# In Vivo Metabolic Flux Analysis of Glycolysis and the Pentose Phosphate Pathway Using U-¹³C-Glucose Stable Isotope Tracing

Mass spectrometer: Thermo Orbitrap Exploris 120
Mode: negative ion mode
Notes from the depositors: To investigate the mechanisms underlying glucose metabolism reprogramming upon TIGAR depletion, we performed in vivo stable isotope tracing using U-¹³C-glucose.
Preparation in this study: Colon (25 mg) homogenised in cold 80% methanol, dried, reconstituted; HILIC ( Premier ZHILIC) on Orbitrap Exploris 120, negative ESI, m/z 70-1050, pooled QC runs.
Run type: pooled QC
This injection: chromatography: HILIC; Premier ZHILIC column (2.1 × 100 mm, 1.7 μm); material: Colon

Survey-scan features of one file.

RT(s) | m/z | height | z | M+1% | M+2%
203 | 612.5069 | 2.7e4 | - | - | -
203 | 458.6507 | 2.7e4 | - | - | -
203 | 860.3169 | 2.6e4 | - | - | -
203 | 576.5655 | 2.5e4 | - | - | -
203 | 460.6479 | 2.5e4 | - | - | -
203 | 548.5572 | 2.5e4 | - | - | -
203 | 606.5165 | 2.5e4 | - | - | -
203 | 858.3195 | 2.5e4 | - | - | -
203 | 578.5618 | 2.4e4 | - | - | -
203 | 596.5335 | 2.4e4 | - | - | -
203 | 622.4902 | 2.2e4 | - | - | -
203 | 590.5424 | 2.1e4 | - | - | -
203 | 842.3466 | 2.1e4 | - | - | -
203 | 862.3137 | 2.0e4 | - | - | -
203 | 538.5749 | 2.0e4 | - | - | -
206 | 716.7846 | 2.3e4 | - | - | -
206 | 556.8856 | 2.3e4 | - | - | -
206 | 572.8594 | 8.6e4 | - | - | -
206 | 746.7676 | 4.7e4 | - | - | -
206 | 474.8827 | 3.9e4 | - | - | -
206 | 648.7912 | 3.5e4 | - | - | -
206 | 634.7809 | 3.4e4 | - | - | -
206 | 548.8147 | 3.1e4 | - | - | -
206 | 602.8201 | 3.0e4 | - | - | -
206 | 490.9142 | 2.7e4 | - | - | -
206 | 752.8393 | 2.7e4 | - | - | -
206 | 802.7325 | 2.5e4 | - | - | -
206 | 654.8627 | 2.5e4 | - | - | -
206 | 550.8133 | 2.4e4 | - | - | -
206 | 918.6779 | 2.4e4 | - | - | -
206 | 588.8901 | 2.3e4 | - | - | -
206 | 708.7136 | 2.3e4 | - | - | -
206 | 392.9370 | 2.3e4 | - | - | -
207 | 768.8132 | 1.4e5 | - | - | -
207 | 468.2320 | 1.2e5 | - | - | -
207 | 670.8366 | 1.2e5 | - | - | -
207 | 419.0634 | 1.0e5 | - | - | -
207 | 662.7652 | 1.0e5 | - | - | -
207 | 842.7503 | 9.8e4 | - | - | -
207 | 760.7423 | 9.2e4 | - | - | -
207 | 664.7635 | 7.6e4 | - | - | -
207 | 770.8118 | 7.6e4 | - | - | -
207 | 672.8344 | 6.7e4 | - | - | -
207 | 564.7884 | 6.1e4 | - | - | -
207 | 566.7867 | 5.6e4 | - | - | -
207 | 742.7774 | 5.3e4 | - | - | -
207 | 844.7476 | 5.0e4 | - | - | -
207 | 732.7578 | 4.2e4 | - | - | -
207 | 764.7381 | 4.0e4 | - | - | -
207 | 574.8574 | 3.9e4 | - | - | -
207 | 591.8079 | 3.6e4 | - | - | -
207 | 818.7052 | 3.6e4 | - | - | -
207 | 826.7771 | 3.5e4 | - | - | -
207 | 830.7356 | 2.9e4 | - | - | -
207 | 644.8005 | 2.9e4 | - | - | -
207 | 516.9504 | 2.8e4 | - | - | -
207 | 832.7335 | 2.5e4 | - | - | -
207 | 580.8203 | 2.5e4 | - | - | -
207 | 614.9278 | 2.4e4 | - | - | -
207 | 418.0669 | 2.2e4 | - | - | -
207 | 850.8170 | 2.2e4 | - | - | -
207 | 582.8176 | 2.2e4 | - | - | -
207 | 726.8019 | 2.1e4 | - | - | -
207 | 866.7900 | 1.7e5 | - | - | -
207 | 510.1822 | 1.2e5 | - | - | -
207 | 858.7183 | 1.1e5 | - | - | -
207 | 860.7178 | 1.1e5 | - | - | -
207 | 964.7674 | 1.1e5 | - | - | -
207 | 940.7271 | 1.1e5 | - | - | -
207 | 762.7408 | 9.9e4 | - | - | -
207 | 840.7543 | 9.6e4 | - | - | -
207 | 966.7679 | 8.3e4 | - | - | -
207 | 960.6895 | 5.9e4 | - | - | -
207 | 862.7153 | 5.8e4 | - | - | -
207 | 930.7107 | 3.3e4 | - | - | -
208 | 818.7840 | 2.4e5 | - | - | -
208 | 426.8769 | 1.8e5 | - | - | -
208 | 631.9044 | 8.6e4 | - | - | -
208 | 918.7586 | 2.3e5 | - | - | -
208 | 1016.7341 | 2.1e5 | - | - | -
208 | 720.8072 | 1.9e5 | - | - | -
208 | 820.7826 | 1.8e5 | - | - | -
208 | 428.8746 | 1.3e5 | - | - | -
208 | 436.9058 | 1.3e5 | - | - | -
208 | 606.8617 | 1.0e5 | - | - | -
208 | 453.8961 | 5.7e4 | - | - | -
208 | 916.7604 | 2.1e5 | - | - | -
208 | 785.7902 | 2.0e5 | - | - | -
208 | 622.8307 | 1.8e5 | - | - | -
208 | 526.8516 | 1.5e5 | - | - | -
208 | 1022.8082 | 1.1e5 | - | - | -
208 | 436.9455 | 1.1e5 | - | - | -
208 | 804.8635 | 7.0e4 | - | - | -
209 | 506.8876 | 2.1e5 | - | - | -
209 | 624.8286 | 1.9e5 | - | - | -
209 | 632.8600 | 1.9e5 | - | - | -
209 | 524.8538 | 1.8e5 | - | - | -
209 | 787.7906 | 1.4e5 | - | - | -
209 | 492.8545 | 1.1e5 | - | - | -
209 | 923.7904 | 1.0e5 | - | - | -
209 | 1026.7613 | 8.8e4 | - | - | -
209 | 551.8737 | 8.7e4 | - | - | -
209 | 606.8967 | 8.0e4 | - | - | -
209 | 604.8648 | 2.1e5 | - | - | -
209 | 983.7428 | 2.0e5 | - | - | -
209 | 722.8056 | 1.6e5 | - | - | -
209 | 634.8581 | 1.1e5 | - | - | -
209 | 508.8856 | 1.1e5 | - | - | -
209 | 451.9043 | 1.0e5 | - | - | -
209 | 986.7381 | 1.0e5 | - | - | -
209 | 978.7674 | 6.9e4 | - | - | -
209 | 830.8543 | 6.2e4 | - | - | -
209 | 396.9795 | 5.9e4 | - | - | -
210 | 1014.7367 | 1.6e5 | - | - | -
210 | 534.8826 | 1.4e5 | - | - | -
210 | 730.8366 | 1.3e5 | - | - | -
210 | 830.8107 | 8.6e4 | - | - | -
210 | 528.9061 | 6.9e4 | - | - | -
210 | 984.7380 | 2.8e5 | - | - | -
210 | 924.8318 | 2.0e5 | - | - | -
210 | 822.7808 | 9.7e4 | - | - | -
210 | 649.8452 | 8.0e4 | - | - | -
211 | 490.8564 | 2.2e5 | - | - | -
211 | 408.9109 | 1.5e5 | - | - | -
211 | 510.1827 | 1.4e5 | - | - | -
211 | 926.8346 | 1.1e5 | - | - | -
211 | 886.7612 | 2.5e5 | - | - | -
211 | 706.8868 | 3.7e4 | - | - | -
211 | 438.9044 | 3.1e4 | - | - | -
212 | 632.8998 | 2.1e5 | - | - | -
212 | 788.7845 | 1.6e5 | - | - | -
212 | 950.7399 | 6.3e4 | - | - | -
212 | 510.9336 | 5.8e4 | - | - | -
212 | 634.8982 | 4.1e4 | - | - | -
212 | 534.9224 | 1.3e5 | - | - | -
212 | 392.8795 | 1.0e5 | - | - | -
212 | 453.8959 | 4.9e4 | - | - | -
212 | 642.0914 | 4.1e4 | - | - | -
212 | 1049.7051 | 3.3e4 | - | - | -
212 | 901.7538 | 3.2e4 | - | - | -
212 | 623.8339 | 2.8e4 | - | - | -
212 | 870.7436 | 2.3e4 | - | - | -
213 | 687.8134 | 1.5e5 | - | - | -
213 | 1000.7113 | 7.3e4 | 1 | 88 | -
213 | 1003.7052 | 3.4e4 | - | - | -
213 | 702.8416 | 3.3e4 | - | - | -
213 | 970.7117 | 3.3e4 | - | - | -
213 | 623.5727 | 3.1e4 | - | - | -
213 | 532.8991 | 2.9e4 | - | - | -
213 | 932.7070 | 2.1e4 | - | - | -
213 | 1036.7106 | 6.9e4 | - | - | -
213 | 516.9501 | 3.8e4 | - | - | -
213 | 953.2197 | 3.2e4 | 2 | 105 | -
213 | 854.7420 | 2.9e4 | - | - | -
213 | 991.7365 | 2.8e4 | - | - | -
214 | 964.7671 | 1.7e5 | 1 | 21 | 71
214 | 840.7545 | 1.4e5 | 1 | 25 | -
214 | 956.6976 | 8.4e4 | - | - | -
214 | 903.7319 | 5.5e4 | 1 | 76 | 52
214 | 960.6939 | 5.3e4 | - | - | -
214 | 614.9270 | 4.3e4 | - | - | -
214 | 1022.6732 | 3.9e4 | - | - | -
214 | 994.7242 | 3.4e4 | - | - | -
214 | 595.5416 | 3.0e4 | - | - | -
214 | 954.7173 | 2.9e4 | - | - | -
214 | 859.7248 | 2.7e4 | - | - | -
214 | 608.9102 | 2.7e4 | - | - | -
214 | 810.8815 | 2.5e4 | - | - | -
214 | 391.1524 | 2.4e4 | - | - | -
214 | 894.7476 | 2.1e4 | - | - | -
214 | 772.7694 | 2.0e4 | - | - | -
214 | 866.7904 | 2.1e5 | 1 | 23 | 64
214 | 938.7316 | 1.5e5 | 1 | 28 | 83
214 | 958.6953 | 8.1e4 | - | - | -
214 | 1038.7032 | 7.2e4 | - | - | -
214 | 844.7497 | 5.7e4 | - | - | -
214 | 922.7012 | 4.8e4 | - | - | -
214 | 712.9045 | 3.4e4 | - | - | -
214 | 1009.7069 | 3.1e4 | 1 | 70 | -
214 | 968.7664 | 3.0e4 | - | - | -
214 | 470.1653 | 2.8e4 | - | - | -
214 | 989.6902 | 2.8e4 | 1 | 95 | -
214 | 1046.7698 | 2.8e4 | - | - | -
214 | 868.7459 | 2.8e4 | - | - | -
214 | 770.7714 | 2.5e4 | - | - | -
214 | 418.0671 | 2.4e5 | - | - | -
214 | 860.7169 | 1.1e5 | - | - | -
214 | 662.7651 | 7.6e4 | - | - | -
214 | 432.2096 | 5.7e4 | - | - | -
214 | 862.7153 | 4.6e4 | - | - | -
214 | 870.7910 | 3.9e4 | - | - | -
214 | 916.6830 | 3.6e4 | - | - | -
214 | 691.7821 | 3.4e4 | - | - | -
214 | 1013.6870 | 3.2e4 | - | - | -
214 | 846.7476 | 2.7e4 | - | - | -
214 | 998.6884 | 2.5e4 | - | - | -
214 | 471.1708 | 2.3e4 | - | - | -
214 | 704.8362 | 2.2e4 | - | - | -
215 | 459.2204 | 8.3e4 | 1 | 22 | -
215 | 742.7775 | 8.2e4 | - | - | -
215 | 855.8995 | 7.6e4 | 2 | 85 | -
215 | 760.7421 | 7.4e4 | 1 | 25 | -
215 | 942.7271 | 5.7e4 | - | - | -
215 | 896.7521 | 3.9e4 | - | - | -
215 | 1022.7361 | 2.9e4 | - | - | -
215 | 672.7960 | 2.7e4 | - | - | -
215 | 504.2626 | 2.5e4 | - | - | -
215 | 497.1759 | 2.3e4 | - | - | -
215 | 967.7660 | 2.2e4 | - | - | -
215 | 842.7517 | 1.2e5 | 1 | 23 | -
215 | 762.7402 | 8.7e4 | - | - | -
215 | 824.7799 | 7.3e4 | - | - | -
215 | 431.2507 | 6.5e4 | 1 | 28 | -
215 | 816.7100 | 3.6e4 | - | - | -
215 | 764.7402 | 3.4e4 | - | - | -
215 | 772.8110 | 3.0e4 | - | - | -
215 | 1006.6971 | 2.3e4 | - | - | -
215 | 1014.6638 | 2.1e4 | - | - | -
216 | 836.9216 | 9.7e4 | 2 | 96 | -
216 | 664.7633 | 7.5e4 | 1 | 13 | 34
216 | 818.7067 | 3.5e4 | - | - | -
216 | 688.2250 | 2.9e4 | - | - | -
216 | 875.3791 | 2.8e4 | - | - | -
216 | 1028.1623 | 2.7e4 | - | - | -
216 | 787.7577 | 2.5e4 | - | - | -
216 | 750.9066 | 2.4e4 | - | - | -
216 | 768.8136 | 2.4e5 | 1 | 22 | 55
216 | 670.8367 | 2.4e5 | 1 | 16 | 46
216 | 922.7571 | 6.1e4 | - | - | -
216 | 850.8172 | 5.4e4 | - | - | -
216 | 644.7998 | 5.2e4 | 1 | 15 | -
216 | 591.8079 | 3.8e4 | - | - | -
216 | 689.7798 | 3.8e4 | - | - | -
216 | 824.7234 | 3.2e4 | - | - | -
216 | 808.8052 | 2.5e4 | - | - | -
216 | 674.8338 | 2.5e4 | - | - | -
216 | 789.7580 | 2.2e4 | - | - | -
216 | 950.7956 | 2.1e4 | - | - | -
216 | 900.7099 | 2.0e4 | - | - | -
216 | 800.7753 | 2.0e4 | - | - | -
217 | 572.8596 | 1.5e5 | - | - | -
217 | 744.7734 | 8.8e4 | - | - | -
217 | 564.7884 | 5.4e4 | - | - | -
217 | 798.7757 | 3.5e4 | - | - | -
217 | 852.8161 | 3.3e4 | - | - | -
217 | 546.8231 | 3.1e4 | - | - | -
217 | 826.7238 | 2.6e4 | - | - | -
217 | 718.7329 | 2.1e4 | - | - | -
217 | 574.8578 | 5.8e4 | - | - | -
217 | 826.7774 | 5.7e4 | - | - | -
217 | 700.7983 | 5.0e4 | 1 | 32 | 54
217 | 726.8034 | 4.8e4 | - | - | -
217 | 924.7558 | 4.0e4 | - | - | -
217 | 948.7943 | 3.5e4 | - | - | -
217 | 906.7255 | 2.8e4 | - | - | -
218 | 474.8826 | 8.0e4 | - | - | -
218 | 566.7865 | 4.3e4 | - | - | -
218 | 588.8901 | 3.5e4 | - | - | -
218 | 628.8263 | 3.4e4 | - | - | -
218 | 914.6856 | 2.3e4 | - | - | -
218 | 808.7505 | 2.3e4 | - | - | -
218 | 720.7294 | 2.1e4 | - | - | -
218 | 673.8092 | 2.1e4 | - | - | -
218 | 746.7688 | 4.5e4 | - | - | -
218 | 490.9141 | 3.9e4 | - | - | -
218 | 648.7904 | 3.9e4 | - | - | -
218 | 466.8121 | 2.5e4 | - | - | -
218 | 573.8633 | 2.4e4 | - | - | -
218 | 828.7736 | 2.1e4 | - | - | -
219 | 752.8401 | 6.7e4 | 1 | 19 | 52
219 | 728.7989 | 4.0e4 | - | - | -
219 | 810.8037 | 2.0e4 | - | - | -
219 | 654.8631 | 7.3e4 | 1 | 15 | 38
219 | 392.9371 | 3.5e4 | - | - | -
219 | 548.8163 | 3.3e4 | - | - | -
219 | 684.8242 | 3.1e4 | - | - | -
219 | 630.8209 | 2.5e4 | - | - | -
219 | 782.8014 | 2.1e4 | - | - | -
220 | 602.8215 | 5.4e4 | 1 | 20 | 47
220 | 406.8676 | 4.3e4 | - | - | -
220 | 504.8443 | 4.1e4 | 1 | 20 | 35
220 | 556.8857 | 3.9e4 | - | - | -
220 | 586.8475 | 2.8e4 | - | - | -
220 | 784.1492 | 2.3e4 | 1 | 39 | -
220 | 476.8807 | 2.2e4 | - | - | -
220 | 488.8703 | 2.1e4 | - | - | -
220 | 736.8670 | 2.0e4 | - | - | -
220 | 458.9089 | 2.5e4 | - | - | -
220 | 575.8340 | 2.0e4 | - | - | -
223 | 831.9428 | 2.7e4 | 1 | 24 | 60
224 | 394.9553 | 6.6e4 | 1 | 10 | 19
224 | 476.9585 | 4.8e4 | 1 | 12 | 20
224 | 492.9324 | 4.1e4 | 1 | 16 | 34
224 | 574.9362 | 2.8e4 | 1 | 20 | 32
224 | 590.9115 | 2.5e4 | 1 | 15 | 39
224 | 712.8509 | 2.5e4 | - | - | -
224 | 815.9691 | 2.0e4 | 1 | 27 | 43
224 | 686.1416 | 3.4e4 | 1 | 26 | -
224 | 460.9846 | 2.0e4 | - | - | -
224 | 733.9654 | 2.0e4 | 1 | 17 | 44
225 | 456.5945 | 4.3e4 | 2 | 35 | -
227 | 401.9642 | 2.5e4 | - | - | -
227 | 486.1572 | 2.3e4 | - | - | -
228 | 692.2185 | 8.9e4 | 1 | 30 | -
228 | 547.9254 | 4.0e4 | - | - | -
228 | 629.9286 | 3.4e4 | - | - | -
228 | 466.9578 | 3.2e4 | - | - | -
228 | 564.9347 | 2.3e4 | - | - | -
228 | 482.9315 | 2.2e4 | - | - | -
228 | 759.9151 | 2.1e5 | - | - | -
228 | 775.8889 | 1.6e5 | - | - | -
228 | 743.9413 | 1.2e5 | - | - | -
228 | 922.8852 | 1.2e5 | - | - | -
228 | 433.0354 | 1.1e5 | 1 | 12 | 14
228 | 761.9122 | 1.0e5 | - | - | -
228 | 777.8862 | 8.6e4 | - | - | -
228 | 906.9115 | 8.6e4 | - | - | -
228 | 938.8591 | 6.6e4 | - | - | -
228 | 531.9515 | 5.2e4 | - | - | -
228 | 694.9231 | 4.6e4 | - | - | -
228 | 582.9678 | 4.0e4 | - | - | -
228 | 602.9994 | 3.6e4 | - | - | -
228 | 670.8768 | 3.5e4 | - | - | -
228 | 765.9705 | 3.4e4 | - | - | -
228 | 743.0020 | 3.2e4 | - | - | -
228 | 857.8926 | 3.0e4 | - | - | -
228 | 721.0200 | 2.6e4 | - | - | -
228 | 710.8965 | 2.6e4 | - | - | -
228 | 515.9776 | 2.5e4 | - | - | -
228 | 678.9492 | 2.4e4 | - | - | -
228 | 507.9083 | 2.3e4 | - | - | -
228 | 580.0324 | 2.2e4 | - | - | -
228 | 416.1230 | 2.2e4 | - | - | -
228 | 758.9761 | 2.2e4 | - | - | -
228 | 697.8947 | 2.1e4 | - | - | -
228 | 996.8185 | 2.1e4 | - | - | -
228 | 449.9481 | 2.6e5 | - | - | -
228 | 950.0056 | 2.4e5 | - | - | -
228 | 862.9471 | 2.4e5 | 1 | 21 | 53
228 | 433.9741 | 2.4e5 | - | - | -
228 | 846.9737 | 2.4e5 | 1 | 28 | 51
228 | 699.9769 | 2.3e5 | 1 | 20 | 36
228 | 934.0326 | 1.8e5 | - | - | -
228 | 580.9709 | 1.6e5 | - | - | -
228 | 721.9584 | 1.5e5 | - | - | -
228 | 971.9880 | 1.5e5 | - | - | -
228 | 884.9288 | 1.4e5 | - | - | -
228 | 737.9322 | 1.4e5 | 1 | 22 | 53
228 | 684.0036 | 1.4e5 | 1 | 19 | 35
228 | 987.9612 | 1.2e5 | - | - | -
228 | 811.0150 | 1.0e5 | - | - | -
228 | 1009.9440 | 1.0e5 | - | - | -
228 | 900.9032 | 9.9e4 | - | - | -
228 | 886.9259 | 8.9e4 | - | - | -
228 | 830.9983 | 8.9e4 | - | - | -
228 | 868.9554 | 8.7e4 | - | - | -
228 | 418.0003 | 8.2e4 | - | - | -
228 | 592.9265 | 7.3e4 | 1 | 51 | 76
228 | 902.8996 | 6.5e4 | - | - | -
228 | 973.9845 | 6.4e4 | - | - | -
228 | 451.9448 | 6.3e4 | - | - | -
228 | 417.0620 | 5.9e4 | - | - | -
228 | 793.0423 | 5.4e4 | - | - | -
228 | 683.0643 | 5.4e4 | - | - | -
228 | 723.9552 | 5.4e4 | - | - | -
228 | 435.9703 | 5.2e4 | - | - | -
228 | 745.9387 | 4.6e4 | - | - | -
228 | 543.0160 | 4.4e4 | - | - | -
228 | 705.0441 | 2.8e4 | - | - | -
228 | 578.9557 | 2.8e4 | - | - | -
229 | 411.9937 | 2.8e5 | 1 | 8 | 20
229 | 896.0760 | 2.4e5 | - | - | -
229 | 1021.0903 | 1.7e5 | 1 | 21 | 36
229 | 952.0033 | 1.2e5 | - | - | -
229 | 936.0295 | 7.6e4 | - | - | -
229 | 916.0445 | 6.8e4 | - | - | -
229 | 791.0298 | 5.6e4 | - | - | -
229 | 430.9539 | 5.2e4 | - | - | -
229 | 463.1234 | 4.4e4 | - | - | -
229 | 396.0047 | 3.7e4 | - | - | -
229 | 831.0469 | 3.5e4 | - | - | -
229 | 794.0924 | 2.9e4 | - | - | -
229 | 1043.1210 | 1.2e5 | - | - | -
229 | 918.1050 | 1.1e5 | 1 | 28 | 44
229 | 895.1373 | 5.0e4 | - | - | -
229 | 795.0880 | 3.7e4 | - | - | -
229 | 424.0311 | 3.2e4 | - | - | -
229 | 1020.1508 | 3.1e4 | - | - | -
230 | 645.1087 | 8.7e4 | 1 | 28 | -
230 | 936.6013 | 3.9e4 | 1 | 56 | -
230 | 520.0941 | 3.4e4 | - | - | -
230 | 395.0795 | 3.2e4 | - | - | -
230 | 753.0733 | 1.5e5 | 1 | 17 | -
230 | 429.9557 | 5.8e4 | - | - | -
230 | 628.0589 | 4.9e4 | - | - | -
230 | 503.0422 | 4.7e4 | - | - | -
230 | 939.6287 | 3.2e4 | - | - | -
230 | 462.0662 | 2.7e4 | - | - | -
230 | 937.1014 | 2.1e4 | 2 | 106 | -
231 | 1004.1043 | 2.4e4 | - | - | -
